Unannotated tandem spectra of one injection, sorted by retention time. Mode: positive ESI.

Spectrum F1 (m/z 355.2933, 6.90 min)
Mass & Int. \\
130.9634 & 13 \\
137.1366 & 20 \\
155.1416 & 13 \\
161.1342 & 14 \\
168.9779 & 14 \\
173.0177 & 16 \\
206.1245 & 16 \\
247.0571 & 15 \\
263.2379 & 100 \\
264.2489 & 14 \\
285.1620 & 14 \\
331.3043 & 25 \\
337.2727 & 27 \\
338.2605 & 14 \\
342.2873 & 17 \\
352.1698 & 14 \\
353.1842 & 29 \\

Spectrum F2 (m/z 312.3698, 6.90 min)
Mass & Int. \\
91.0532 & 49 \\
149.0596 & 100 \\
169.1897 & 36 \\
224.9553 & 47 \\
283.1010 & 36 \\
289.6887 & 40 \\
293.2016 & 36 \\
293.2560 & 36 \\

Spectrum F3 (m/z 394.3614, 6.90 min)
Mass & Int. \\
119.0522 & 7 \\
127.1511 & 7 \\
133.0865 & 23 \\
143.1069 & 8 \\
151.0973 & 9 \\
162.9006 & 8 \\
177.1135 & 17 \\
195.1213 & 96 \\
196.1283 & 34 \\
272.2559 & 8 \\
319.1832 & 9 \\
370.1737 & 8 \\
376.2845 & 8 \\
377.2261 & 9 \\
377.3251 & 100 \\
378.3256 & 32 \\
387.8415 & 10 \\
391.3304 & 9 \\

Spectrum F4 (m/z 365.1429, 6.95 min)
Mass & Int. \\
136.0840 & 41 \\
165.1668 & 36 \\
185.1130 & 36 \\
243.0979 & 64 \\
251.0493 & 100 \\
252.0462 & 34 \\
303.1466 & 60 \\
317.8952 & 34 \\
321.1624 & 38 \\
340.1719 & 33 \\
345.1956 & 43 \\
361.1750 & 36 \\

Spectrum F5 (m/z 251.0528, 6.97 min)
Mass & Int. \\
117.9939 & 49 \\
139.0548 & 47 \\
149.0175 & 54 \\
152.0618 & 44 \\
153.0673 & 100 \\
154.0763 & 44 \\
168.0513 & 54 \\
175.0122 & 49 \\
208.1591 & 49 \\
233.0360 & 49 \\

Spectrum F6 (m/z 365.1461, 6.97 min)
Mass & Int. \\
116.9675 & 8 \\
121.0433 & 8 \\
143.0047 & 9 \\
151.0947 & 12 \\
152.0591 & 8 \\
153.0735 & 8 \\
155.0056 & 11 \\
169.0528 & 9 \\
251.0452 & 100 \\
252.0482 & 15 \\
266.1973 & 10 \\
269.0464 & 10 \\
285.1427 & 9 \\
303.1466 & 15 \\
321.1591 & 9 \\
331.2223 & 10 \\
339.1654 & 14 \\
363.1880 & 10 \\

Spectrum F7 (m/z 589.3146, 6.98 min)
Mass & Int. \\
109.9809 & 47 \\
131.0694 & 39 \\
142.9351 & 54 \\
174.1547 & 42 \\
213.0466 & 39 \\
221.1370 & 40 \\
234.1543 & 44 \\
239.0864 & 100 \\
243.1499 & 39 \\
320.2499 & 44 \\
347.3267 & 46 \\
372.2194 & 42 \\
372.2923 & 44 \\
465.3851 & 44 \\
470.3577 & 39 \\
528.3527 & 39 \\
547.3756 & 42 \\
569.3801 & 58 \\

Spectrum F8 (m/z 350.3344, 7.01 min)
Mass & Int. \\
97.1017 & 5 \\
127.1464 & 7 \\
128.1484 & 5 \\
133.0861 & 34 \\
134.0898 & 6 \\
142.1737 & 7 \\
151.0958 & 100 \\
152.1006 & 8 \\
154.0836 & 6 \\
161.0812 & 5 \\
183.2082 & 9 \\
199.1486 & 5 \\
237.0074 & 6 \\
271.2600 & 5 \\
272.2680 & 9 \\
285.1721 & 7 \\
333.2978 & 54 \\
334.2983 & 11 \\

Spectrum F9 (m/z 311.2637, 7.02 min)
Mass & Int. \\
110.1094 & 80 \\
167.1427 & 80 \\
202.1535 & 100 \\
271.1964 & 88 \\
308.9063 & 92 \\
309.1281 & 60 \\

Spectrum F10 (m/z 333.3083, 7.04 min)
Mass & Int. \\
105.0336 & 17 \\
106.0379 & 8 \\
108.0744 & 12 \\
113.1353 & 11 \\
133.0836 & 18 \\
149.0589 & 66 \\
150.0605 & 11 \\
151.0959 & 100 \\
165.1285 & 9 \\
167.1376 & 9 \\
167.8554 & 8 \\
171.0308 & 9 \\
173.1355 & 9 \\
231.1733 & 8 \\
249.2516 & 9 \\
295.2888 & 8 \\
303.1504 & 8 \\
331.2873 & 9 \\

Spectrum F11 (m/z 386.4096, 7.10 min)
Mass & Int. \\
107.0810 & 4 \\
109.0978 & 4 \\
127.1466 & 5 \\
137.1297 & 4 \\
141.9628 & 5 \\
179.9719 & 5 \\
230.1013 & 4 \\
291.1490 & 6 \\
338.2020 & 4 \\
338.3824 & 7 \\
343.7196 & 5 \\
350.3739 & 8 \\
355.0724 & 4 \\
367.1276 & 5 \\
368.3886 & 100 \\
368.4557 & 4 \\
369.3919 & 34 \\
370.3943 & 7 \\

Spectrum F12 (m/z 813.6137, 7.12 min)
Mass & Int. \\
157.1209 & 100 \\
158.1247 & 13 \\
175.1317 & 7 \\
184.0692 & 9 \\
215.1622 & 50 \\
216.1694 & 10 \\
231.1572 & 7 \\
233.1727 & 13 \\
273.2059 & 21 \\
291.2179 & 7 \\
331.2502 & 7 \\
332.2490 & 6 \\
367.2734 & 6 \\
407.2966 & 8 \\
447.3249 & 6 \\
465.3449 & 9 \\
470.3130 & 6 \\
483.3484 & 6 \\

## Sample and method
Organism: Homo sapiens
Instrument: maXis
Material: skin swab
Study: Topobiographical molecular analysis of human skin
